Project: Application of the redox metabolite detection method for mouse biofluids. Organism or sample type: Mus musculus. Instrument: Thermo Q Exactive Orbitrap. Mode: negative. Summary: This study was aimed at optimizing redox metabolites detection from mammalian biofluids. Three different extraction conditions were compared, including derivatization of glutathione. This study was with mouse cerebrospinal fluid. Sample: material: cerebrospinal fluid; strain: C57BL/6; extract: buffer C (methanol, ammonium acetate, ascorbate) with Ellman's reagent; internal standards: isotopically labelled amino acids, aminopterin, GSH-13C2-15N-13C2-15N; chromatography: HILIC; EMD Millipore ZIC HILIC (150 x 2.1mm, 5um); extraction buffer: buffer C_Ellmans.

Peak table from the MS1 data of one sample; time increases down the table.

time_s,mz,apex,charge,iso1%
182,311.916,6.6e4,-,-
182,298.944,6.2e4,-,-
182,447.005,5.9e4,-,-
182,146.927,5.2e4,-,-
183,224.987,8.8e4,-,-
184,148.991,7.7e5,-,-
184,224.979,5.4e5,-,-
184,179.001,3.1e5,-,-
184,100.986,2.5e5,-,-
184,132.930,1.0e5,-,-
184,219.970,1.0e5,-,-
184,118.042,6.8e4,-,-
184,339.031,6.4e4,-,-
184,336.060,4.9e4,-,-
185,480.894,1.7e5,-,-
185,100.041,1.2e5,-,-
187,161.010,5.8e4,-,-
188,167.990,9.1e5,-,-
188,222.990,6.6e5,-,-
188,151.964,6.5e5,-,-
188,121.030,6.4e5,1,9
188,129.020,5.7e5,-,-
188,122.008,4.3e5,-,-
188,124.994,4.2e5,-,-
188,115.077,4.1e5,-,-
188,171.989,3.7e5,-,-
188,138.986,2.3e5,-,-
188,168.967,2.3e5,-,-
188,154.985,2.2e5,-,-
188,222.975,1.8e5,-,-
188,183.985,1.7e5,-,-
188,365.958,1.6e5,-,-
188,179.010,1.1e5,-,-
188,87.009,8.7e4,-,-
188,88.005,7.0e4,-,-
188,492.880,5.3e4,-,-
188,238.978,5.2e4,-,-
188,154.015,5.0e4,-,-
189,287.999,1.2e5,-,-
190,122.991,8.2e5,-,-
190,170.010,8.2e5,-,-
190,378.990,7.3e5,1,14
190,122.995,4.5e5,-,-
190,461.910,3.5e5,-,-
190,178.982,2.4e5,-,-
190,165.998,2.0e5,-,-
190,169.986,2.0e5,-,-
190,199.983,1.7e5,-,-
190,117.056,1.6e5,-,-
190,162.994,9.7e4,-,-
190,182.977,9.7e4,-,-
190,256.048,8.8e4,-,-
190,458.946,8.5e4,-,-
190,125.036,7.3e4,-,-
190,270.254,5.0e4,-,-
191,446.944,7.8e4,-,-
191,366.018,6.1e4,-,-
191,387.959,5.5e4,-,-
191,179.003,5.9e5,-,-
191,148.988,4.9e5,-,-
191,149.002,3.6e5,-,-
191,216.934,2.9e5,-,-
191,222.993,2.6e5,-,-
191,365.954,2.5e5,-,-
191,458.939,2.1e5,-,-
191,222.972,1.9e5,-,-
191,179.006,1.9e5,-,-
191,366.009,1.8e5,-,-
191,458.880,1.7e5,-,-
191,410.987,1.5e5,-,-
191,384.972,1.3e5,-,-
191,148.986,1.3e5,-,-
191,274.999,1.2e5,-,-
191,410.935,1.2e5,-,-
191,393.991,1.0e5,-,-
191,223.982,1.0e5,-,-
191,152.968,8.0e4,-,-
191,426.898,5.7e4,-,-
191,283.258,5.2e4,-,-
192,694.899,5.4e4,-,-
193,91.022,1.0e6,-,-
193,161.990,8.5e5,-,-
193,260.925,5.0e5,-,-
193,115.077,3.8e5,-,-
193,177.998,2.4e5,-,-
193,80.966,1.2e5,-,-
193,246.990,1.1e5,-,-
193,340.206,8.9e4,-,-
193,133.088,8.4e4,-,-
193,227.073,6.9e4,-,-
193,323.984,6.5e4,-,-
193,491.888,5.6e4,-,-
194,152.972,9.9e5,1,11
194,276.981,5.8e5,-,-
194,179.989,3.0e5,-,-
194,96.978,1.3e5,-,-
194,99.009,1.2e5,-,-
194,276.991,9.6e4,-,-
194,121.999,8.1e4,-,-
194,307.962,7.5e4,-,-
195,426.988,6.4e4,-,-
196,321.967,4.2e5,1,13
196,153.960,8.7e4,-,-
196,163.063,8.2e4,-,-
196,449.923,8.0e4,-,-
197,397.000,9.0e5,1,18
197,151.964,6.9e5,-,-
197,392.988,4.5e5,-,-
197,322.981,2.9e5,-,-
197,381.982,2.6e5,-,-
197,312.173,1.6e5,-,-
197,105.022,1.6e5,-,-
197,886.863,1.5e5,-,-
197,462.902,1.5e5,-,-
197,404.930,1.4e5,-,-
197,182.485,1.3e5,-,-
197,301.997,1.1e5,-,-
197,140.972,9.4e4,-,-
197,488.912,8.1e4,-,-
197,672.914,7.0e4,-,-
197,235.122,6.9e4,-,-
197,309.175,6.5e4,-,-
197,369.968,6.1e4,-,-
197,492.878,6.0e4,-,-
197,413.942,5.8e4,-,-
197,394.982,5.8e4,-,-
199,242.006,1.2e5,-,-
199,235.171,1.0e5,-,-
199,101.025,8.1e4,-,-
199,306.009,7.1e4,-,-
199,239.202,6.6e4,-,-
199,242.221,6.5e4,-,-
199,172.954,5.3e4,-,-
200,320.974,6.0e5,-,-
200,152.996,2.6e5,-,-
200,196.985,1.8e5,-,-
200,228.205,1.5e5,-,-
200,143.967,1.2e5,-,-
200,204.977,1.1e5,-,-
200,240.997,9.9e4,-,-
200,135.946,9.1e4,-,-
200,370.931,7.0e4,-,-
201,426.963,3.9e5,-,-
202,171.013,4.3e5,-,-
202,414.922,1.3e5,-,-
202,277.985,8.5e4,-,-
202,262.018,7.1e4,-,-
203,135.971,8.3e5,-,-
203,339.961,6.5e5,1,10
203,876.870,6.1e5,1,27
203,151.999,4.2e5,-,-
203,111.009,2.6e5,-,-
203,856.886,2.4e5,-,-
203,96.999,1.8e5,-,-
203,81.988,1.3e5,-,-
203,552.935,1.2e5,-,-
203,402.969,9.9e4,-,-
203,294.969,9.0e4,-,-
203,322.989,7.8e4,-,-
203,306.008,5.3e4,-,-
205,167.994,1.1e6,-,-
205,152.996,9.8e5,-,-
205,854.888,7.3e5,-,-
205,178.986,7.0e5,-,-
205,184.952,6.8e5,-,-
205,448.920,4.9e5,-,-
205,426.890,4.4e5,-,-
205,426.984,3.7e5,-,-
205,426.873,3.6e5,-,-
205,426.994,3.5e5,-,-
205,186.965,3.3e5,-,-
205,168.967,3.2e5,-,-
205,191.020,2.2e5,-,-
205,94.996,2.1e5,-,-
205,183.067,1.9e5,-,-
205,95.981,1.9e5,-,-
205,133.995,1.6e5,-,-
205,267.233,1.5e5,-,-
205,563.917,1.4e5,-,-
205,450.916,9.5e4,-,-
205,125.978,7.8e4,-,-
206,426.907,1.1e6,-,-
206,294.960,9.9e5,-,-
206,340.954,5.1e5,1,20
206,426.977,4.4e5,-,-
206,154.956,2.9e5,-,-
206,384.943,2.6e5,1,25
206,169.014,2.1e5,-,-
206,186.005,2.0e5,-,-
206,428.902,1.8e5,-,-
206,168.082,1.7e5,-,-
206,98.991,1.4e5,-,-
206,262.962,1.4e5,-,-
206,261.150,1.3e5,-,-
206,410.019,1.1e5,-,-
206,375.940,1.1e5,-,-
206,183.995,1.0e5,-,-
207,143.108,8.0e5,-,-
207,80.980,2.9e5,-,-
207,200.956,2.6e5,-,-
